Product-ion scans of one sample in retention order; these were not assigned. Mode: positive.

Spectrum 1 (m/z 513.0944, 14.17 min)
384.053 = 100
136.060 = 76
513.100 = 60
453.708 = 44
268.135 = 43
496.094 = 42
197.049 = 41
467.044 = 41
417.030 = 40
429.015 = 40

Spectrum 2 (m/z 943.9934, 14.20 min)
943.988 = 100
353.412 = 21
844.688 = 18
566.331 = 18
892.433 = 17
210.046 = 17
763.645 = 17
869.768 = 17
352.907 = 16
780.891 = 14

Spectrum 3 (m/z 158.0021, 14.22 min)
133.976 = 100
116.971 = 98
106.965 = 93
124.975 = 71
134.913 = 67
151.993 = 67
97.010 = 65
134.975 = 62
106.989 = 61
126.988 = 61

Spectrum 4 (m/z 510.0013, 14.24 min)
384.046 = 100
380.912 = 57
414.452 = 55
438.525 = 53
130.057 = 52
495.983 = 52
452.793 = 52
417.095 = 48
243.132 = 48
445.981 = 48

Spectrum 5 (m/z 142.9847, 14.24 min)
131.957 = 100
141.027 = 83
121.016 = 82
115.972 = 73
136.944 = 63
133.074 = 57
124.974 = 55
142.983 = 50
103.009 = 48
125.009 = 47

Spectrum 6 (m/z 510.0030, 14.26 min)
443.905 = 100
447.242 = 92
258.159 = 82
177.032 = 78
204.098 = 73
398.858 = 68
499.476 = 68
206.014 = 66
257.163 = 66
362.864 = 66

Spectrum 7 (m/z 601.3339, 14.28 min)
310.166 = 100
167.124 = 64
601.329 = 62
407.223 = 48
462.466 = 48
535.042 = 42
563.632 = 41
565.943 = 40
572.571 = 40
195.115 = 39

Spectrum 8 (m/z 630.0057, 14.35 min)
629.999 = 100
373.260 = 41
451.217 = 38
627.495 = 37
564.077 = 35
558.438 = 34
609.568 = 33
597.760 = 32
464.693 = 31
596.866 = 31

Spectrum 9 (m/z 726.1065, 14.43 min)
723.843 = 100
477.011 = 81
691.631 = 79
682.012 = 72
611.518 = 67
541.270 = 65
387.805 = 64
584.965 = 62
312.919 = 58
629.424 = 58

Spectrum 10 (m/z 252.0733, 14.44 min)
234.949 = 100
198.932 = 57
216.936 = 34
162.076 = 32
217.937 = 22
200.923 = 22
235.947 = 22
199.928 = 21
236.946 = 18
212.921 = 17

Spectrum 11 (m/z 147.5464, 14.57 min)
137.988 = 100
146.011 = 89
130.041 = 73
121.035 = 67
142.992 = 60
115.970 = 56
137.058 = 54
129.018 = 53
130.018 = 53
135.008 = 52

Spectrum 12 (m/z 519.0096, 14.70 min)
498.491 = 100
507.492 = 70
498.999 = 46
387.002 = 45
509.748 = 43
516.748 = 41
444.857 = 39
370.862 = 39
435.221 = 39
391.168 = 37

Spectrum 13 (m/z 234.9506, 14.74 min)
234.950 = 100
136.066 = 68
218.937 = 48
105.870 = 45
134.944 = 44
173.003 = 38
147.007 = 37
165.062 = 37
205.025 = 36
105.053 = 35

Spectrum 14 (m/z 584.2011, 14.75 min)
231.037 = 100
576.279 = 84
368.225 = 83
454.167 = 83
457.719 = 83
581.853 = 79
404.162 = 77
177.036 = 76
145.061 = 75
461.210 = 75

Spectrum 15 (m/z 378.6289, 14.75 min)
354.894 = 100
213.078 = 92
132.108 = 91
284.053 = 86
310.377 = 83
301.308 = 82
349.286 = 81
331.799 = 77
141.110 = 73
344.004 = 71

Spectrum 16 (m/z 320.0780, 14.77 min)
320.075 = 100
276.950 = 44
258.083 = 39
221.093 = 36
184.109 = 35
239.918 = 35
201.133 = 34
303.089 = 34
133.026 = 34
269.744 = 34

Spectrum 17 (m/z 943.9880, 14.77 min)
943.993 = 100
744.139 = 34
700.309 = 28
347.998 = 27
485.268 = 27
705.803 = 26
766.401 = 26
832.649 = 26
555.299 = 25
942.462 = 25

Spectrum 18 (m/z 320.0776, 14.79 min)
320.079 = 100
162.083 = 65
110.052 = 62
263.003 = 58
179.037 = 53
257.119 = 53
189.086 = 51
284.975 = 51
296.938 = 51
168.018 = 50

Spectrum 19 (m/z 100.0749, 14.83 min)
100.076 = 100
96.133 = 21

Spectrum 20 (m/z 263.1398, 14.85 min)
261.131 = 100
263.139 = 19
230.924 = 16
191.022 = 15
160.012 = 14
233.932 = 14
129.106 = 14
205.090 = 13
226.023 = 13
226.896 = 13

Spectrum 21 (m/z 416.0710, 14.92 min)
416.075 = 100
414.179 = 41
377.702 = 39
367.927 = 38
295.968 = 37
359.396 = 37
278.139 = 36
359.234 = 36
234.111 = 34
368.992 = 34

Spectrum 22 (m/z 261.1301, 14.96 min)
261.131 = 100
244.940 = 25
234.945 = 19
236.038 = 17
124.978 = 14
246.027 = 14
198.931 = 13
154.020 = 13
209.022 = 12
202.063 = 12

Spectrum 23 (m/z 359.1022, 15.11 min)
261.124 = 100
196.913 = 40
205.909 = 39
142.090 = 39
348.172 = 36
174.968 = 33
261.264 = 33
339.203 = 32
138.051 = 30
336.896 = 29

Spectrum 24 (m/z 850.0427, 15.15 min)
808.001 = 100
850.043 = 82
156.078 = 55
244.117 = 53
809.042 = 47
142.118 = 44
581.666 = 43
367.138 = 41
688.033 = 40
543.293 = 39

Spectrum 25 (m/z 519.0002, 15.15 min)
498.975 = 100
498.487 = 69
509.994 = 59
425.208 = 58
136.080 = 57
295.144 = 56
480.976 = 55
480.495 = 54
73.024 = 53
195.109 = 53

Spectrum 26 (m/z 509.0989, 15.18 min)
308.093 = 100
309.093 = 74
142.030 = 71
179.049 = 60
130.047 = 58
433.841 = 57
416.065 = 52
102.064 = 51
263.080 = 51
120.065 = 50

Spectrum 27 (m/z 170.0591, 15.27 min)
170.060 = 100
115.052 = 66
116.045 = 41
134.942 = 39
142.065 = 34
148.026 = 30
130.010 = 26
146.973 = 22
152.944 = 21
116.922 = 21

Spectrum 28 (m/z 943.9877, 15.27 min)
943.996 = 100
388.152 = 17
387.157 = 17
227.076 = 17
317.114 = 15
825.434 = 14
691.647 = 14
712.909 = 14
256.090 = 13
599.945 = 13

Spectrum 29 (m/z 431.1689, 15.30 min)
227.079 = 100
206.092 = 23
188.068 = 22
145.063 = 16
210.050 = 16
392.884 = 16
356.018 = 15
144.076 = 15
228.081 = 15
396.000 = 14

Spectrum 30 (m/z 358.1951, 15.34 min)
358.198 = 100
199.111 = 74
206.100 = 63
227.126 = 62
252.052 = 56
178.962 = 51
314.937 = 48
196.910 = 47
228.132 = 46
132.083 = 45

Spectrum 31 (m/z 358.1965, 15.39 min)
300.946 = 100
302.759 = 87
328.886 = 85
170.091 = 83
210.078 = 83
312.110 = 81
100.948 = 76
290.096 = 76
290.886 = 74
344.973 = 72

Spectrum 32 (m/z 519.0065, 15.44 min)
498.495 = 100
507.502 = 49
297.157 = 42
452.908 = 40
183.071 = 39
416.950 = 38
438.372 = 36
480.461 = 35
357.705 = 35
424.454 = 34

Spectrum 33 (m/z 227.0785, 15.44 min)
138.965 = 100
184.969 = 56
156.977 = 51
166.949 = 50
170.975 = 45
170.040 = 43
210.026 = 41
184.947 = 40
213.083 = 39
83.909 = 35

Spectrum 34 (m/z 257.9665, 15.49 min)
132.099 = 100
234.940 = 70
164.971 = 57
244.123 = 52
256.064 = 52
112.055 = 51
208.938 = 50
209.088 = 47
215.135 = 45
235.116 = 45

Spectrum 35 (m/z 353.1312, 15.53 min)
353.127 = 100
287.936 = 60
307.926 = 48
129.101 = 47
301.898 = 47
308.904 = 46
227.963 = 44
247.073 = 44
323.735 = 44
226.046 = 43

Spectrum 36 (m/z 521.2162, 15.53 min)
521.222 = 100
498.492 = 77
507.503 = 77
510.520 = 50
499.006 = 46
365.205 = 41
516.992 = 41
442.168 = 39
469.462 = 39
411.861 = 37

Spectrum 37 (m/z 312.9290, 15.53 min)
258.899 = 100
294.923 = 93
246.236 = 55
276.907 = 55
116.070 = 54
251.938 = 52
253.126 = 52
277.913 = 47
236.894 = 46
212.979 = 46

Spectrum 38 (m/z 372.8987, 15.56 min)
354.890 = 100
350.878 = 49
266.159 = 44
348.383 = 44
350.033 = 42
286.972 = 41
355.923 = 41
100.073 = 40
300.914 = 40
173.129 = 38

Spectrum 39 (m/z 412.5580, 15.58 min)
348.079 = 100
341.248 = 68
397.023 = 62
396.847 = 59
385.982 = 55
383.852 = 53
136.063 = 51
199.150 = 48
371.008 = 48
316.860 = 47

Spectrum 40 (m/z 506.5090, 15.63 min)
506.509 = 100
308.094 = 68
497.814 = 58
429.289 = 57
238.166 = 52
502.265 = 52
447.188 = 51
504.920 = 49
438.205 = 48
460.745 = 48

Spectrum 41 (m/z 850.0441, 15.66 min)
807.990 = 100
643.600 = 57
846.510 = 53
771.810 = 43
482.887 = 39
738.972 = 38
202.989 = 36
250.054 = 36
412.220 = 33
537.266 = 33

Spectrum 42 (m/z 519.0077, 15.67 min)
498.488 = 100
507.994 = 53
516.233 = 53
489.486 = 43
507.502 = 42
134.039 = 41
470.236 = 39
495.275 = 36
517.277 = 36
322.381 = 35

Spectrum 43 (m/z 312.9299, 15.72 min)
294.921 = 100
295.907 = 50
276.906 = 46
219.010 = 31
169.157 = 30
294.028 = 28
299.919 = 27
151.044 = 27
297.883 = 27
173.014 = 26

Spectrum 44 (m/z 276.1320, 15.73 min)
234.948 = 100
257.964 = 45
276.136 = 41
216.940 = 40
268.067 = 39
180.952 = 37
134.943 = 36
158.930 = 34
188.071 = 34
216.967 = 29

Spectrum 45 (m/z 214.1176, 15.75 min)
133.976 = 100
124.972 = 96
142.981 = 91
172.971 = 63
126.973 = 62
145.958 = 60
134.982 = 56
106.011 = 56
115.023 = 55
125.972 = 55

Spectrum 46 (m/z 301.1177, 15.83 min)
301.122 = 100
242.977 = 27
234.166 = 26
260.923 = 25
241.915 = 21
252.936 = 21
262.042 = 21
278.035 = 20
282.235 = 19
137.075 = 19

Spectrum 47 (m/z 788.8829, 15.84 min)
274.087 = 100
754.075 = 84
638.535 = 83
786.685 = 79
575.467 = 76
760.011 = 74
706.366 = 73
736.384 = 73
330.171 = 69
678.981 = 69

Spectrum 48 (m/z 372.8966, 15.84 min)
354.880 = 100
336.871 = 69
343.166 = 62
276.919 = 54
284.884 = 54
137.060 = 50
343.966 = 49
142.049 = 47
314.785 = 47
133.080 = 46

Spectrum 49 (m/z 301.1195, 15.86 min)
301.117 = 100
169.056 = 20
273.956 = 20
240.023 = 19
269.926 = 19
186.941 = 18
191.936 = 18
276.040 = 18
299.151 = 18
203.922 = 17

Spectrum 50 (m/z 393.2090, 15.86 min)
393.212 = 100
241.142 = 16
320.890 = 15
276.899 = 15
320.128 = 14
389.859 = 14
367.942 = 12
136.063 = 12
327.171 = 12
338.215 = 12

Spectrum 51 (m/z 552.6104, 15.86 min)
527.005 = 100
209.086 = 95
433.944 = 84
280.148 = 82
150.968 = 72
370.234 = 64
471.204 = 64
436.853 = 62
477.249 = 62
552.611 = 62

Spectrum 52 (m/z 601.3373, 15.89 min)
213.133 = 100
310.179 = 99
553.762 = 84
308.080 = 75
451.546 = 74
311.201 = 70
470.126 = 69
353.173 = 68
417.246 = 68
408.208 = 66

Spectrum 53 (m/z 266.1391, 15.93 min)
266.140 = 100
207.065 = 67
211.024 = 33
221.924 = 31
176.914 = 27
50.989 = 26
175.023 = 26
185.904 = 26
180.943 = 24
137.053 = 23

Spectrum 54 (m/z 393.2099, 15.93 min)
393.213 = 100
354.898 = 23
333.050 = 18
354.885 = 17
364.415 = 15
348.220 = 15
273.874 = 14
311.057 = 13
228.138 = 13
185.043 = 12

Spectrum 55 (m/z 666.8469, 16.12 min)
666.850 = 100
599.980 = 44
230.161 = 41
617.978 = 40
484.244 = 39
454.895 = 38
573.786 = 38
658.635 = 38
195.112 = 37
664.825 = 37

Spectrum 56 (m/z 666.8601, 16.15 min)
187.144 = 100
355.194 = 92
526.230 = 78
427.487 = 77
489.970 = 77
69.975 = 72
300.143 = 64
590.669 = 63
276.162 = 62
394.107 = 62

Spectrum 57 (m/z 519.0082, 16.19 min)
507.504 = 100
499.017 = 88
498.494 = 75
513.814 = 49
319.129 = 47
433.034 = 47
171.081 = 45
384.854 = 44
515.159 = 44
426.817 = 44

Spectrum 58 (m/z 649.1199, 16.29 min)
418.746 = 100
647.359 = 99
350.945 = 96
130.052 = 91
217.113 = 79
436.276 = 79
226.112 = 78
244.221 = 73
592.119 = 73
147.072 = 72

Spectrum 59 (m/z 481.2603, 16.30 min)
481.267 = 100
338.171 = 27
271.103 = 25
261.885 = 24
452.933 = 24
392.356 = 24
424.814 = 24
208.091 = 23
244.974 = 23
223.037 = 22

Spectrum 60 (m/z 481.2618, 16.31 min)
481.265 = 100
432.120 = 26
447.894 = 26
441.968 = 23
308.321 = 22
448.703 = 22
327.118 = 21
404.986 = 21
427.047 = 21
423.766 = 21

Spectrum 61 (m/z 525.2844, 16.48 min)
525.287 = 100
363.035 = 33
433.829 = 32
498.482 = 32
457.885 = 31
498.564 = 31
500.497 = 28
508.002 = 28
364.168 = 28
413.825 = 28

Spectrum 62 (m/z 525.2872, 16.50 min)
525.284 = 100
508.429 = 15
489.957 = 12
163.022 = 12
91.956 = 12
121.083 = 11
408.848 = 11
431.769 = 10
500.755 = 10
508.151 = 10

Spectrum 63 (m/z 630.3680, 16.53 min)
448.324 = 100
256.118 = 97
363.179 = 92
342.036 = 89
557.916 = 89
530.082 = 86
355.029 = 83
503.143 = 80
587.136 = 80
628.261 = 80

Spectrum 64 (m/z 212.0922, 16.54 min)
133.979 = 100
106.963 = 52
124.975 = 38
154.954 = 36
128.984 = 35
134.945 = 32
173.967 = 32
128.959 = 31
185.967 = 28
186.965 = 28

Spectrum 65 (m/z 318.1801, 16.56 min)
205.090 = 100
188.073 = 75
318.179 = 74
262.922 = 60
261.917 = 58
232.089 = 52
230.921 = 45
206.100 = 44
305.009 = 44
251.900 = 42

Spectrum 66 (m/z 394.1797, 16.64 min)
394.185 = 100
229.102 = 62
373.141 = 46
380.094 = 43
297.139 = 40
378.932 = 37
227.205 = 35
240.078 = 34
346.934 = 34
153.106 = 34

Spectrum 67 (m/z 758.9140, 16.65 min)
584.287 = 100
367.115 = 93
385.924 = 85
423.254 = 85
513.247 = 84
670.290 = 84
636.302 = 82
628.361 = 80
704.735 = 80
749.093 = 80

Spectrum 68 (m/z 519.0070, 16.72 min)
507.492 = 100
498.490 = 59
340.850 = 59
77.069 = 56
397.287 = 56
511.019 = 52
390.394 = 50
416.032 = 49
442.480 = 49
243.132 = 47

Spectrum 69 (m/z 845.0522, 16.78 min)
808.000 = 100
807.991 = 67
598.363 = 56
692.264 = 52
477.111 = 48
195.092 = 41
335.715 = 41
736.401 = 41
282.182 = 40
680.019 = 40

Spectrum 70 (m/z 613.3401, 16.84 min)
613.341 = 100
554.291 = 36
246.142 = 31
471.679 = 31
510.529 = 29
310.111 = 29
581.521 = 29
174.064 = 28
255.174 = 28
203.020 = 28

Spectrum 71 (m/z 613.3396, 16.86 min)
613.338 = 100
570.388 = 72
218.081 = 58
166.093 = 53
530.118 = 52
611.341 = 47
204.089 = 45
384.717 = 45
242.141 = 43
577.099 = 43

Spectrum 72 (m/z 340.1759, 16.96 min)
214.968 = 100
224.896 = 95
252.102 = 93
260.907 = 90
337.166 = 88
258.907 = 86
331.918 = 86
204.925 = 83
311.127 = 81
260.933 = 80

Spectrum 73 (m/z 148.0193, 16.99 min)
120.080 = 100
130.007 = 65
102.014 = 46
133.962 = 44
134.980 = 44
102.048 = 40
141.055 = 38
105.949 = 36
127.011 = 36
110.972 = 33

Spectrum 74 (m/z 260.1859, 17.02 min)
260.186 = 100
201.112 = 78
234.945 = 61
202.105 = 40
98.027 = 33
220.121 = 32
221.939 = 30
144.091 = 29
208.958 = 29
217.931 = 29

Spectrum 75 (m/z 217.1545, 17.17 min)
174.063 = 100
199.039 = 73
202.078 = 71
193.007 = 63
84.959 = 62
175.937 = 62
194.953 = 61
131.024 = 58
170.969 = 58
176.931 = 57

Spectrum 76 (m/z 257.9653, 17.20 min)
234.942 = 100
257.963 = 55
197.980 = 35
204.149 = 35
143.947 = 33
134.945 = 32
157.053 = 32
254.939 = 32
160.035 = 31
180.065 = 31

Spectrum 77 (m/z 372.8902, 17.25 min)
336.867 = 100
302.870 = 56
166.093 = 53
320.894 = 50
243.089 = 45
291.083 = 44
184.060 = 43
179.956 = 43
371.066 = 43
198.963 = 42

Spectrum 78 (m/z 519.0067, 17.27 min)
498.503 = 100
507.480 = 60
162.021 = 50
357.156 = 42
470.859 = 42
303.105 = 39
497.805 = 39
455.666 = 39
455.000 = 36
484.912 = 35

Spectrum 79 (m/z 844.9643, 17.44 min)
287.180 = 100
622.623 = 69
187.080 = 64
401.201 = 64
407.186 = 64
592.763 = 64
680.133 = 64
253.228 = 62
432.207 = 62
354.194 = 61

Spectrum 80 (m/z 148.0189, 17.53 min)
130.012 = 100
117.041 = 35
137.997 = 30
142.984 = 29
133.962 = 27
105.954 = 23
148.019 = 23
117.950 = 22
134.945 = 22
146.150 = 8

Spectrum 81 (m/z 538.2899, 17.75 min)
507.512 = 100
538.290 = 80
498.507 = 69
250.907 = 52
468.735 = 50
489.501 = 49
464.871 = 47
498.500 = 47
518.999 = 47
526.567 = 47

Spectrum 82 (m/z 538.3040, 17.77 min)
498.495 = 100
507.502 = 60
538.302 = 58
452.494 = 47
459.010 = 47
444.790 = 42
489.478 = 41
340.366 = 40
442.801 = 40
499.502 = 39

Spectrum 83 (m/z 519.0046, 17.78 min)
498.494 = 100
507.512 = 84
342.143 = 59
474.015 = 55
308.097 = 53
350.968 = 46
401.990 = 46
443.474 = 46
297.908 = 45
454.929 = 44

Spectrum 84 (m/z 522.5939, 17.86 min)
498.498 = 100
522.593 = 83
395.479 = 41
437.448 = 41
155.088 = 39
451.497 = 37
507.990 = 37
480.485 = 37
516.509 = 37
366.038 = 36

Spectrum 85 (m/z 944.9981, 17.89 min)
832.436 = 100
815.410 = 93
942.095 = 89
645.363 = 82
902.615 = 75
424.216 = 72
430.213 = 69
294.192 = 64
702.346 = 64
846.921 = 64

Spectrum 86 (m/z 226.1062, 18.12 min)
184.974 = 100
226.105 = 56
189.038 = 29
101.953 = 28
113.966 = 27
123.053 = 24
201.959 = 23
202.976 = 21
162.127 = 21
178.058 = 20

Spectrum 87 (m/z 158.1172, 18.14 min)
115.966 = 100
142.983 = 95
133.977 = 82
124.970 = 68
106.994 = 63
115.076 = 51
112.059 = 50
88.951 = 47
89.952 = 45
97.956 = 45

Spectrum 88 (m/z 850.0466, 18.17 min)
850.042 = 100
808.002 = 89
540.280 = 53
689.217 = 44
792.178 = 44
136.073 = 43
677.201 = 40
683.461 = 40
776.735 = 38
127.118 = 35

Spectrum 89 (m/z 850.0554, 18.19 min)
808.002 = 100
268.136 = 46
541.293 = 46
538.761 = 42
453.175 = 41
400.847 = 38
490.349 = 38
711.047 = 38
445.810 = 37
567.278 = 37

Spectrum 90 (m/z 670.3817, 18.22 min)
459.291 = 100
650.637 = 85
523.469 = 80
626.369 = 77
602.729 = 73
667.035 = 73
486.806 = 70
459.943 = 67
215.033 = 65
510.027 = 61

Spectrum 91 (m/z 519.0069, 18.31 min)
498.488 = 100
507.490 = 70
461.462 = 61
510.498 = 50
325.659 = 48
468.847 = 47
480.491 = 47
344.907 = 45
353.079 = 45
150.969 = 44

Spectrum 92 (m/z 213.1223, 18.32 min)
142.986 = 100
106.966 = 79
197.966 = 62
173.962 = 56
115.965 = 53
124.980 = 49
153.941 = 46
144.958 = 46
194.063 = 46
149.010 = 43

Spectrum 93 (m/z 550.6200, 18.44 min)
550.617 = 100
507.501 = 35
539.014 = 33
527.992 = 33
484.741 = 31
433.940 = 31
530.997 = 31
255.123 = 30
440.476 = 30
134.943 = 28

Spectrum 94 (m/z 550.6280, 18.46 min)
526.015 = 100
508.020 = 97
490.529 = 92
527.531 = 92
539.526 = 90
439.363 = 88
511.981 = 88
520.529 = 88
528.462 = 85
359.863 = 83

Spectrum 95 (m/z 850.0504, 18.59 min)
807.994 = 100
850.052 = 65
809.002 = 57
484.764 = 42
609.657 = 39
579.391 = 35
201.132 = 32
484.900 = 29
563.954 = 28
135.001 = 27

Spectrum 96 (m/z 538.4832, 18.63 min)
507.487 = 100
498.496 = 92
504.295 = 41
499.550 = 40
521.074 = 40
354.868 = 39
404.482 = 39
466.164 = 39
421.820 = 38
480.478 = 38

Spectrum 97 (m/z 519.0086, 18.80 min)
507.497 = 100
498.496 = 55
383.790 = 46
345.125 = 45
507.999 = 42
509.995 = 41
210.150 = 39
153.118 = 39
480.466 = 39
455.183 = 38

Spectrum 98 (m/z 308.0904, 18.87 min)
269.922 = 100
221.048 = 53
226.899 = 51
292.914 = 51
179.151 = 50
254.898 = 50
179.042 = 47
273.880 = 47
285.086 = 47
288.973 = 47

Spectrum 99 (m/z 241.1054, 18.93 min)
241.103 = 100
218.057 = 42
196.060 = 37
126.069 = 29
207.974 = 28
174.973 = 26
181.080 = 26
178.970 = 25
195.929 = 24
177.047 = 23

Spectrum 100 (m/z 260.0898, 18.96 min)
198.934 = 100
200.937 = 78
260.088 = 69
244.938 = 68
83.075 = 57
234.952 = 55
218.073 = 55
214.916 = 53
187.080 = 51
252.902 = 47

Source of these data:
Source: Mus musculus
Mass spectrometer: maXis
Study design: Mass spectrometry of mouse samples from a maternal immune stimulation model of autism. Samples cover feces, intestine, cecum, brain and serum, plus plant feed and control runs.
Material: brain
Project: Autism MIA mouse model 20140808
